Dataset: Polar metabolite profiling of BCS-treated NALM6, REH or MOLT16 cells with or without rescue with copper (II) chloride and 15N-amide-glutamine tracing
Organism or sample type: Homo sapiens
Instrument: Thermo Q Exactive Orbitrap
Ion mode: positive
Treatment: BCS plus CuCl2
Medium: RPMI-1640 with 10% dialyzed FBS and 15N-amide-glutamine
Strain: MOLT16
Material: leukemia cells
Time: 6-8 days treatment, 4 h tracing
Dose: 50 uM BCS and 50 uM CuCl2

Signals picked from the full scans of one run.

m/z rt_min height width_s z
268.066 11.76 1.5e5 18 -
449.034 11.76 1.3e5 9 -
422.092 11.76 1.2e5 21 -
409.108 11.76 1.2e5 21 -
333.042 11.76 1.1e5 15 -
242.066 11.76 8.7e4 18 -
317.060 11.76 8.5e4 21 -
175.145 11.76 8.3e4 12 -
379.097 11.76 8.0e4 28 -
291.032 11.76 8.0e4 10 -
383.092 11.78 5.4e5 24 1
319.076 11.78 4.5e5 22 1
174.998 11.78 4.1e5 22 -
320.107 11.78 3.2e5 13 -
319.065 11.78 3.0e5 87 -
211.019 11.78 2.8e5 21 -
337.000 11.78 2.2e5 13 -
302.097 11.78 2.1e5 13 -
172.024 11.78 2.1e5 28 -
185.077 11.78 2.0e5 18 -
255.008 11.78 1.9e5 24 -
477.084 11.78 1.8e5 18 -
419.080 11.78 1.8e5 18 -
285.093 11.78 1.6e5 103 -
146.045 11.78 1.6e5 27 -
362.069 11.78 1.4e5 21 -
410.072 11.78 1.4e5 18 -
332.044 11.78 1.4e5 12 -
136.112 11.78 1.2e5 256 -
448.050 11.78 1.2e5 10 -
761.986 11.78 1.1e5 15 -
467.008 11.78 9.0e4 7 -
387.064 11.80 3.5e5 22 -
238.038 11.80 2.6e5 12 -
405.074 11.80 1.8e5 19 -
395.092 11.80 1.8e5 16 -
445.039 11.80 1.7e5 12 -
193.009 11.80 1.7e5 22 -
452.103 11.80 1.5e5 19 -
354.102 11.80 1.3e5 19 -
398.091 11.80 1.3e5 93 -
487.028 11.80 1.2e5 19 -
446.092 11.80 1.2e5 10 -
301.066 11.80 1.2e5 19 -
126.019 11.80 9.2e4 25 -
451.050 11.80 9.2e4 10 -
333.093 11.80 8.6e4 19 -
259.055 11.80 8.3e4 22 -
147.092 11.80 8.3e4 319 -
146.981 11.80 8.2e4 205 -
233.027 11.83 4.6e5 12 -
338.071 11.83 4.3e5 21 -
224.077 11.83 2.6e5 25 -
337.076 11.83 2.4e5 98 -
437.090 11.83 1.6e5 21 -
616.160 11.83 1.5e5 15 -
220.093 11.83 1.4e5 15 -
443.094 11.83 1.2e5 15 -
274.055 11.83 1.2e5 21 -
598.000 11.83 9.5e4 19 -
577.096 11.83 9.1e4 12 -
697.049 11.83 8.7e4 7 -
462.054 11.83 8.4e4 7 -
244.045 11.85 7.6e5 13 -
613.155 11.85 5.4e5 13 1
228.196 11.85 5.1e5 380 -
360.052 11.85 2.8e5 24 -
289.066 11.85 2.3e5 18 -
261.071 11.85 1.9e5 13 -
254.106 11.85 1.3e5 33 -
641.147 11.85 1.2e5 15 -
266.026 11.85 1.2e5 15 -
226.035 11.85 1.1e5 12 -
601.126 11.85 1.1e5 15 -
194.085 11.85 1.0e5 62 -
330.043 11.85 8.6e4 56 -
680.475 11.85 8.4e4 93 -
472.130 11.85 8.4e4 19 -
240.050 11.85 8.3e4 12 -
443.051 11.88 5.5e5 12 1
304.065 11.88 3.9e5 31 -
323.045 11.88 1.8e5 12 -
165.051 11.88 1.8e5 15 -
260.076 11.88 1.5e5 36 -
326.070 11.88 1.2e5 13 -
308.060 11.88 9.9e4 39 -
315.066 11.88 9.4e4 16 -
124.025 11.88 9.0e4 12 -
348.055 11.90 6.6e5 21 1
269.099 11.90 5.2e5 208 -
323.079 11.90 4.0e5 21 -
465.033 11.90 2.9e5 13 1
269.037 11.90 2.7e5 16 -
277.102 11.90 2.3e5 22 -
351.102 11.90 2.0e5 27 -
82.014 11.90 1.9e5 18 -
265.066 11.90 1.5e5 27 -
172.061 11.90 1.3e5 21 -
355.097 11.90 1.2e5 27 -
286.055 11.90 1.1e5 42 -
506.078 11.90 1.1e5 15 -
164.067 11.93 8.6e5 19 1
236.051 11.93 2.5e5 15 -
404.021 11.93 2.2e5 18 -
467.114 11.93 1.8e5 40 -
203.151 11.93 1.6e5 18 -
363.053 11.93 1.3e5 51 -
274.040 11.93 1.1e5 13 -
194.030 11.93 1.1e5 13 -
360.032 11.93 9.7e4 13 -
150.128 11.93 9.6e4 162 -
141.051 11.93 8.6e4 16 -
352.086 11.95 3.2e5 34 -
213.036 11.95 1.4e5 13 -
411.123 11.95 1.3e5 15 -
590.089 11.95 1.3e5 12 -
344.990 11.95 9.8e4 12 -
460.203 11.95 9.4e4 107 -
245.193 11.95 9.3e4 440 -
663.452 11.95 8.7e4 83 -
259.092 11.95 8.2e4 25 -
156.991 11.95 7.9e4 13 -
164.103 11.98 3.3e5 42 -
124.041 11.98 1.4e5 15 -
358.097 11.98 1.4e5 24 -
485.124 11.98 1.2e5 25 -
270.102 11.98 8.6e4 159 -
117.114 11.98 8.4e4 17 -
126.055 12.00 5.0e5 48 -
144.066 12.00 4.6e5 63 -
344.057 12.00 2.7e5 21 -
176.103 12.00 1.2e5 54 -
263.087 12.03 5.1e5 17 -
262.050 12.03 2.0e5 45 -
245.076 12.05 2.7e5 15 -
375.222 12.05 1.5e5 14 -
603.142 12.05 1.2e5 27 -
229.199 12.05 7.9e4 203 -
249.071 12.08 3.5e5 14 -
369.052 12.08 3.1e5 33 -
188.116 12.08 9.4e4 12 -
428.083 12.10 2.2e5 51 -
170.118 12.13 1.0e5 438 -
231.097 12.15 3.4e5 6 -
321.092 12.15 2.6e5 6 -
249.108 12.15 2.0e5 11 -
716.979 12.15 1.5e5 17 1
171.077 12.15 9.3e4 21 -
505.095 12.18 1.5e5 20 -
142.939 12.18 1.2e5 17 -
738.963 12.18 8.1e4 12 -
547.974 12.20 9.1e5 18 1
613.122 12.20 6.0e5 20 1
523.972 12.20 3.3e5 18 1
475.083 12.20 2.9e5 39 1
485.973 12.20 2.8e5 17 1
506.959 12.20 1.7e5 11 -
528.928 12.20 1.3e5 17 -
444.031 12.23 2.5e5 27 -
569.953 12.23 9.0e4 20 -
320.060 12.25 6.5e5 15 1
384.076 12.25 5.6e5 33 1
401.102 12.25 2.2e5 15 -
305.060 12.28 1.1e5 15 -
406.058 12.30 3.1e5 56 -
389.032 12.30 1.6e5 20 -
245.040 12.30 1.6e5 14 -
337.134 12.30 8.1e4 26 -
322.992 12.33 4.8e5 23 -
341.002 12.33 2.7e5 23 -
362.984 12.36 1.6e5 23 -
396.076 12.36 1.2e5 33 -
297.056 12.36 1.1e5 17 -
363.066 12.38 8.9e5 14 1
215.017 12.38 2.7e5 17 -
356.081 12.38 1.3e5 24 -
606.085 12.41 1.7e5 12 -
362.082 12.43 2.5e5 15 -
461.104 12.46 1.7e5 18 1
505.960 12.51 8.3e5 18 1
507.055 12.51 2.3e5 27 1
546.989 12.51 1.6e5 17 1
527.942 12.53 1.4e5 18 -
522.989 12.53 8.0e4 18 -
342.042 12.61 1.9e5 17 -
271.005 12.61 1.7e5 15 -
266.050 12.61 1.5e5 15 -
493.094 12.61 1.3e5 47 -
284.060 12.61 1.2e5 60 -
335.071 12.61 1.1e5 17 -
292.987 12.61 8.7e4 14 -
286.979 12.61 8.4e4 15 -
361.039 12.63 3.5e5 20 -
248.040 12.63 3.4e5 14 -
359.058 12.63 3.3e5 86 -
378.065 12.63 1.9e5 21 -
400.087 12.63 1.6e5 15 -
306.092 12.63 9.5e4 12 -
302.243 12.63 8.7e4 142 -
383.021 12.66 3.4e5 17 1
